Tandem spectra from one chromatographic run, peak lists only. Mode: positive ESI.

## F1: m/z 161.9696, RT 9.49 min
105.034 999 | 105.070 919

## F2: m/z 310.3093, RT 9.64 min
140.959 43 | 142.955 157 | 151.043 45 |
160.965 101 | 244.981 53 | 246.977 401 |
264.987 84 | 277.297 47 | 310.309 999

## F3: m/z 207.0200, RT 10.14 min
115.964 999 | 116.972 35 | 133.975 279 |
156.991 22 | 165.991 77 | 184.002 103

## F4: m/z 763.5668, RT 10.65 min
59.090 53 | 120.874 96 | 184.073 999 |
264.268 499 | 450.157 74 | 571.550 81 |
763.573 102

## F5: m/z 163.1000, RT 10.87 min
77.919 35 | 105.033 42 | 122.071 244 |
123.080 60 | 133.155 44 | 163.098 999

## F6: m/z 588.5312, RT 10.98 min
70.104 49 | 110.880 57 | 331.932 64 |
584.064 68 | 588.537 999

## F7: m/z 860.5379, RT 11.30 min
76.026 58 | 87.977 425 | 107.928 67 |
173.989 999 | 216.000 470 | 569.872 76 |
801.320 95 | 810.427 75

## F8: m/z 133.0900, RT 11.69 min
59.931 40 | 64.928 685 | 65.958 32 |
89.002 741 | 89.060 999 | 90.001 82 |
98.007 429 | 105.954 54 | 117.960 176 |
118.968 73 | 123.964 716 | 129.953 31

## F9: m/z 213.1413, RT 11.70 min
58.053 28 | 70.973 31 | 109.873 37 |
129.048 183 | 145.043 291 | 170.189 37 |
179.101 45 | 195.131 151 | 197.111 48 |
213.142 999

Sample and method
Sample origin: Mus musculus
Mass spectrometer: Q Exactive
Preparation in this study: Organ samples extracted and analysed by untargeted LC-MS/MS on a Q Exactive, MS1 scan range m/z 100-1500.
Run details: sex: female
Project: ABX 3D Mouse Plates 22-28
Tags: 3DMouse
